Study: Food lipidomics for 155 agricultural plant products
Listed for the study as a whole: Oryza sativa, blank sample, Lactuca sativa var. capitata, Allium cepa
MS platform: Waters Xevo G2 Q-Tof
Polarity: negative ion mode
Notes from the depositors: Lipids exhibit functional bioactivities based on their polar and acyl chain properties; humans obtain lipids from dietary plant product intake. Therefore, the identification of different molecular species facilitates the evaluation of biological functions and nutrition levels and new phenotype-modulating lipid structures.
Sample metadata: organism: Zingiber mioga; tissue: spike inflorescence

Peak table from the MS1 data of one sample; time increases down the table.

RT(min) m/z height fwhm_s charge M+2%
8.78 158.974 1.0e3 7 - -
8.78 144.881 5.3e2 12 - -
8.78 187.942 6.0e2 3 - -
8.79 699.509 9.1e2 4 1 -
8.79 673.488 5.1e2 3 - -
8.80 199.805 5.5e2 6 - -
8.80 896.797 5.2e2 1 - -
8.80 1049.884 3.6e2 2 - -
8.80 758.451 4.4e2 2 - -
8.81 158.975 9.6e2 9 - -
8.81 159.978 2.8e2 3 - -
8.82 697.482 8.6e2 17 - -
8.82 123.057 4.2e2 1 - -
8.82 670.459 3.2e2 2 - -
8.82 109.040 9.8e2 14 - -
8.82 195.811 8.8e2 13 - -
8.82 653.608 3.1e2 2 - -
8.82 107.025 2.7e2 3 - -
8.83 671.462 1.1e3 3 - -
8.83 756.440 2.9e2 4 - -
8.83 701.516 2.8e2 2 - -
8.83 591.611 9.5e2 5 - -
8.83 1049.901 5.2e2 2 - -
8.83 142.879 4.4e2 2 - -
8.83 124.053 2.7e2 2 - -
8.83 921.809 2.7e2 2 - -
8.84 619.630 4.2e2 3 - -
8.84 700.491 3.6e2 1 - -
8.84 896.813 3.4e2 1 - -
8.84 672.471 7.4e2 3 - -
8.84 673.476 5.7e2 3 - -
8.84 758.469 2.7e2 3 - -
8.85 162.841 3.7e2 1 - -
8.85 699.492 6.5e2 1 - -
8.85 187.940 2.6e2 2 - -
8.86 180.838 1.1e3 10 - -
8.86 1033.892 4.6e2 3 - -
8.87 299.202 7.7e2 6 - -
8.87 1048.888 5.2e2 3 - -
8.87 320.718 4.3e2 4 - -
8.87 318.717 2.7e2 2 - -
8.87 300.207 5.0e2 2 - -
8.88 221.842 5.7e2 1 - -
8.88 698.485 3.1e2 4 - -
8.88 320.711 3.1e2 2 - -
8.89 696.461 4.5e2 2 - -
8.89 954.855 2.7e2 2 - -
8.89 134.037 2.7e2 3 - -
8.90 255.820 3.6e2 4 - -
8.90 195.815 9.4e2 3 - -
8.90 669.456 6.0e2 3 1 -
8.90 953.847 6.4e2 4 - -
8.91 144.884 5.1e2 2 - -
8.91 696.473 5.7e2 2 - -
8.91 1023.846 4.1e2 2 - -
8.92 699.493 5.4e2 6 - -
8.92 693.443 4.2e2 2 - -
8.92 322.716 4.2e2 4 - -
8.94 923.834 9.3e2 3 - -
8.94 130.042 3.2e2 2 - -
8.94 320.711 6.2e2 2 - -
8.95 106.041 2.7e2 4 - -
8.95 144.877 3.9e2 2 - -
8.96 696.469 7.3e2 4 - -
8.96 187.942 2.9e2 2 - -
8.96 1075.885 5.6e2 2 - -
8.96 142.882 4.8e2 5 - -
8.97 1048.876 1.1e3 3 1 46
8.97 180.841 1.1e3 6 - -
8.97 144.881 5.4e2 3 - -
8.97 673.489 4.0e2 2 - -
8.97 935.833 3.3e2 1 - -
8.97 219.843 6.0e2 7 - -
8.97 698.499 4.0e2 2 - -
8.97 136.050 3.6e2 3 - -
8.98 1074.888 8.1e2 4 - -
8.98 756.447 2.8e2 3 - -
8.99 922.843 1.1e3 3 - -
8.99 180.838 7.4e2 3 - -
8.99 1076.899 4.7e2 3 - -
8.99 1050.885 3.4e2 3 - -
9.00 673.471 4.6e2 2 - -
9.00 123.055 2.8e2 3 - -
9.01 109.037 5.6e2 4 - -
9.01 134.038 4.0e2 3 - -
9.01 107.027 3.3e2 2 - -
9.01 187.942 5.4e2 3 - -
9.01 320.718 3.3e2 4 - -
9.02 322.715 3.0e2 1 - -
9.02 698.480 2.7e2 2 - -
9.02 1048.888 5.3e2 2 - -
9.03 967.875 8.0e2 2 - -
9.03 693.447 5.6e2 3 - -
9.03 695.464 9.5e2 8 - -
9.03 162.839 2.7e2 3 - -
9.04 672.469 7.2e2 13 - -
9.04 142.877 4.4e2 2 - -
9.05 699.482 5.0e2 5 - -
9.05 109.039 8.7e2 4 - -
9.05 1058.897 7.1e2 2 - -
9.05 696.469 5.7e2 4 - -
9.05 142.882 4.2e2 3 - -
9.06 322.712 4.6e2 11 - -
9.07 699.497 4.9e2 4 - -
9.07 783.575 3.6e2 3 - -
9.08 698.479 4.2e2 2 - -
9.08 101.935 3.6e2 3 - -
9.10 941.858 8.2e2 3 1 20
9.10 138.019 3.8e2 2 - -
9.10 921.831 3.5e2 3 - -
9.10 106.043 3.3e2 2 - -
9.10 670.452 2.9e2 1 - -
9.11 672.481 8.0e2 5 - -
9.11 159.974 2.8e2 2 - -
9.12 199.806 5.1e2 8 - -
9.12 1031.880 4.5e2 2 - -
9.12 693.455 3.6e2 3 - -
9.13 1030.874 3.6e2 3 - -
9.13 694.444 3.3e2 4 - -
9.15 1031.861 3.4e2 5 - -
9.15 1004.868 3.2e2 5 - -
9.16 995.893 9.6e2 6 - -
9.17 669.444 4.8e2 4 - -
9.17 756.441 3.5e2 4 - -
9.17 734.463 3.0e2 4 - -
9.18 695.465 1.1e3 6 - -
9.18 320.714 5.0e2 8 - -
9.20 319.229 3.1e2 2 - -
9.20 159.976 4.0e2 2 - -
9.20 868.695 2.7e2 2 - -
9.21 696.479 7.2e2 3 - -
9.21 134.037 3.6e2 2 - -
9.22 299.196 6.7e2 2 - -
9.22 673.478 6.0e2 4 1 -
9.22 144.880 3.9e2 3 - -
9.22 865.689 1.0e3 3 1 -
9.22 121.039 3.1e2 3 - -
9.22 101.932 3.0e2 3 - -
9.23 199.806 4.2e2 3 - -
9.23 693.448 5.4e2 2 - -
9.23 970.895 3.1e2 2 - -
9.24 923.855 4.5e2 2 - -
9.24 1051.888 3.4e2 2 - -
9.25 195.808 1.0e3 4 - -
9.25 144.879 5.1e2 5 - -
9.25 187.946 2.7e2 2 - -
9.25 199.801 6.0e2 2 - -
9.25 485.277 2.6e2 2 - -
9.25 322.717 6.7e2 2 - -
9.26 1061.922 3.2e2 2 - -
9.26 672.473 7.2e2 7 - -
9.26 144.882 6.3e2 3 - -
9.27 320.717 5.0e2 5 - -
9.27 106.040 4.2e2 3 - -
9.27 162.839 2.6e2 4 - -
9.27 697.487 8.4e2 5 - -
9.28 180.839 9.8e2 4 - -
9.28 1077.924 3.8e2 4 - -
9.28 699.501 8.2e2 2 - -
9.28 1049.890 7.7e2 6 - -
9.28 696.460 7.4e2 1 - -
9.28 1061.934 5.5e2 3 - -
9.29 221.840 3.3e2 2 - -
9.29 693.430 6.4e2 1 - -
9.30 1050.892 6.6e2 4 - -
9.31 199.802 5.1e2 2 - -
9.31 673.478 4.8e2 3 - -
9.31 134.036 4.4e2 1 - -
9.31 124.053 3.8e2 4 - -
9.31 1077.944 7.0e2 1 - -
9.31 697.475 5.6e2 3 - -
9.32 693.454 4.7e2 4 - -
9.33 146.964 2.8e2 1 - -
9.34 322.714 4.8e2 2 - -
9.34 187.938 9.1e2 1 - -
9.34 180.837 8.2e2 2 - -
9.34 1061.921 4.6e2 2 - -
9.34 734.471 2.9e2 3 - -
9.35 698.483 4.2e2 4 - -
9.35 219.846 9.5e2 2 - -
9.35 148.050 3.9e2 1 - -
9.36 672.467 9.1e2 6 - -
9.36 195.811 7.9e2 5 - -
9.36 697.485 8.3e2 6 - -
9.36 142.882 6.5e2 3 - -
9.36 700.502 3.9e2 2 - -
9.36 123.054 3.1e2 5 - -
9.37 951.881 6.9e2 1 - -
9.37 981.882 5.2e2 4 - -
9.37 695.471 1.1e3 13 1 -
9.37 231.928 4.4e2 3 - -
9.37 897.832 4.0e2 3 - -
9.37 130.039 3.3e2 3 - -
9.39 299.204 1.0e3 3 - -
9.39 219.848 4.2e2 3 - -
9.39 619.645 3.9e2 2 1 -
9.40 197.809 1.0e3 7 - -
9.40 100.936 8.4e2 3 - -
9.40 144.880 5.9e2 3 - -
9.40 162.844 3.5e2 2 - -
9.40 146.966 3.4e2 4 - -
9.41 669.451 6.0e2 2 - -
9.41 645.674 2.8e2 2 - -
9.42 950.857 1.1e3 1 - -
9.42 699.489 3.8e2 2 - -
9.43 734.459 3.5e2 2 - -
9.43 219.845 6.6e2 2 - -
9.43 970.877 3.7e2 4 - -
9.43 756.428 3.3e2 3 - -
9.43 320.714 3.2e2 3 - -
9.43 134.038 5.5e2 1 - -
9.44 197.806 1.1e3 2 - -
9.44 180.840 1.1e3 6 - -
9.45 144.884 4.5e2 3 - -
9.45 673.481 4.6e2 5 - -
9.46 299.203 1.1e3 5 - -
9.46 142.883 5.3e2 2 - -
9.46 221.849 5.3e2 2 - -
9.46 121.031 4.9e2 2 - -
9.47 109.041 8.0e2 4 - -
9.47 159.976 3.7e2 2 - -
9.48 693.442 6.2e2 1 - -
9.48 199.804 5.4e2 4 - -
9.48 320.717 5.3e2 2 - -
9.48 182.837 2.8e2 3 - -
9.48 195.809 9.4e2 1 - -
9.48 700.495 5.4e2 2 - -
9.48 322.716 4.2e2 2 - -
9.49 139.005 3.3e2 2 - -
9.49 162.842 3.3e2 2 - -
9.50 695.467 8.4e2 2 - -
9.51 138.021 3.3e2 2 - -
9.51 698.484 3.0e2 1 - -
9.52 146.967 2.7e2 1 - -
9.52 995.910 8.2e2 2 - -
9.52 195.813 6.3e2 2 - -
9.53 299.200 8.4e2 8 - -
9.53 693.450 3.6e2 2 - -
9.53 320.712 3.4e2 1 - -
9.54 221.841 2.8e2 3 - -
9.54 219.846 5.6e2 6 - -
9.54 130.042 4.2e2 1 - -
9.55 756.445 2.9e2 1 - -
9.55 320.718 5.4e2 2 - -
9.55 127.054 4.3e2 1 - -
9.56 101.934 3.8e2 2 - -
9.56 485.278 3.5e2 1 - -
9.57 257.818 3.4e2 3 - -
9.58 696.473 4.4e2 3 - -
9.59 485.290 2.8e2 2 - -
9.59 221.841 9.8e2 2 - -
9.59 672.477 5.8e2 2 - -
9.59 669.452 4.3e2 2 - -
9.59 1021.932 1.1e3 4 - -
9.59 697.483 7.2e2 4 1 -
9.59 969.880 3.4e2 2 - -
9.60 144.882 6.4e2 9 - -
9.60 219.843 4.3e2 3 - -
9.61 146.965 4.1e2 2 - -
9.61 182.836 2.7e2 2 - -
9.61 299.205 6.8e2 2 - -
9.62 195.813 5.6e2 5 - -
9.62 107.023 5.5e2 2 - -
9.62 695.466 1.1e3 4 - -
9.62 672.463 8.0e2 3 - -
9.63 197.809 6.1e2 4 - -
9.63 699.500 5.2e2 5 - -
9.63 699.483 4.7e2 2 - -
9.63 189.858 4.0e2 3 - -
9.64 693.449 4.0e2 3 - -
9.64 134.897 2.6e2 3 - -
9.64 142.884 4.0e2 6 - -
9.64 755.428 2.7e2 1 - -
9.64 320.715 7.3e2 2 - -
9.65 299.201 7.1e2 5 - -
9.65 123.054 3.0e2 2 - -
9.65 122.034 2.6e2 5 - -
9.65 669.450 3.6e2 6 - -
9.66 322.717 4.8e2 2 - -
9.66 109.038 6.6e2 4 - -
9.66 1023.931 3.8e2 2 - -
9.67 698.486 5.4e2 1 - -
9.67 1022.904 3.8e2 2 - -
9.67 138.018 3.2e2 2 - -
9.67 693.462 4.8e2 1 - -
9.67 221.844 3.3e2 1 - -
9.67 324.709 2.9e2 2 - -
9.67 146.967 2.7e2 3 - -
9.67 197.807 7.3e2 3 - -
9.68 299.205 6.6e2 2 - -
9.68 109.042 4.9e2 1 - -
9.69 673.480 5.4e2 5 - -
9.69 142.880 5.2e2 3 - -
9.69 698.472 3.7e2 2 - -
9.69 300.199 3.6e2 3 - -
9.69 696.477 3.9e2 5 - -
9.70 195.809 6.7e2 7 - -
9.71 695.470 1.1e3 3 - -
9.71 146.963 3.3e2 4 - -
9.71 136.048 2.9e2 2 - -
9.72 238.873 4.2e2 3 - -
9.72 199.808 3.6e2 1 - -
9.72 116.028 2.8e2 2 - -
9.72 734.452 3.1e2 2 - -
9.73 699.498 4.0e2 2 - -
9.73 144.885 3.4e2 2 - -
9.73 320.717 4.4e2 3 - -
9.73 996.896 2.9e2 2 - -
9.74 219.843 4.8e2 2 - -
9.75 299.202 7.7e2 5 - -
9.75 137.032 3.1e2 2 - -
9.76 109.040 9.1e2 6 - -
9.76 693.449 5.4e2 3 - -
9.76 122.035 3.6e2 3 - -
9.78 951.867 6.0e2 2 - -
9.78 697.483 4.7e2 6 - -
9.78 670.457 3.6e2 4 - -
9.79 734.462 3.5e2 4 - -
9.80 324.704 5.3e2 2 - -
9.80 219.847 6.1e2 5 - -
9.80 142.879 3.9e2 2 - -
9.80 669.451 3.8e2 5 - -
9.81 952.890 8.9e2 2 1 -
9.81 299.198 7.6e2 3 - -
9.81 221.845 4.2e2 2 - -
9.81 324.712 3.9e2 3 - -
9.81 672.466 5.1e2 3 - -
9.81 138.020 3.2e2 1 - -
9.81 136.050 2.8e2 2 - -
9.81 146.965 3.0e2 4 - -
9.82 952.879 1.1e3 4 - -
9.83 195.811 8.6e2 5 - -
9.83 318.725 6.2e2 1 - -
9.83 142.884 3.4e2 2 - -
9.84 1009.909 2.6e2 3 - -
9.84 199.802 4.3e2 3 - -
9.84 159.977 3.4e2 4 - -
9.85 672.474 5.8e2 4 - -
9.85 106.041 2.6e2 2 - -
9.85 953.871 5.6e2 2 - -
9.85 136.052 2.7e2 3 - -
9.86 977.901 6.0e2 2 1 25
9.86 219.845 4.1e2 2 - -
9.87 756.438 4.7e2 2 - -
9.87 199.806 5.4e2 2 - -
9.87 299.202 9.9e2 3 - -
9.87 673.484 4.6e2 3 - -
9.87 320.716 3.0e2 1 - -
9.88 696.463 6.0e2 2 - -
9.89 758.463 3.9e2 2 - -
9.89 137.036 3.6e2 2 - -
9.89 672.462 6.3e2 4 - -
9.89 157.930 3.7e2 5 - -
9.89 142.883 5.4e2 3 - -
9.90 144.880 7.2e2 3 - -
9.90 699.505 7.0e2 1 - -
9.90 221.842 4.3e2 4 - -
9.90 124.050 3.7e2 1 - -
9.90 101.935 6.5e2 1 - -
9.92 219.844 4.5e2 4 - -
9.92 951.868 5.6e2 2 - -
9.92 696.484 4.5e2 4 - -
9.92 673.489 4.2e2 4 - -
9.92 199.804 4.1e2 4 - -
9.93 669.448 5.3e2 4 - -
9.94 299.201 1.1e3 5 - -
9.94 146.969 3.4e2 2 - -
9.94 698.473 2.8e2 3 - -
9.94 139.013 2.7e2 1 - -
9.95 320.718 4.0e2 3 - -
9.96 121.032 3.3e2 2 - -
9.97 109.040 1.1e3 2 - -
9.97 139.002 7.3e2 1 - -
9.97 951.859 2.9e2 3 - -
9.97 146.964 2.8e2 5 - -
9.97 197.809 9.0e2 9 - -
9.97 169.877 3.2e2 2 - -
9.97 257.818 2.8e2 1 - -
9.98 195.811 6.1e2 4 - -
9.98 199.802 4.1e2 4 - -
9.99 673.475 7.7e2 2 - -
9.99 672.469 6.0e2 3 - -
9.99 669.462 6.6e2 3 - -
9.99 697.488 6.6e2 7 - -
10.00 300.202 4.6e2 2 - -
10.00 195.809 5.6e2 5 - -
10.02 698.490 3.5e2 1 - -
10.02 221.838 8.2e2 3 - -
10.02 670.453 5.6e2 1 - -
10.02 159.975 2.8e2 4 - -
10.02 729.430 2.7e2 2 - -
10.02 669.448 3.6e2 3 - -
10.04 697.478 5.8e2 4 - -
10.04 699.495 5.1e2 3 - -
10.05 673.467 6.8e2 2 - -
10.05 322.716 6.1e2 1 - -
10.05 144.883 5.0e2 3 - -
10.05 1023.933 4.8e2 5 - -
10.05 320.715 3.5e2 2 - -
10.06 485.290 2.8e2 3 - -
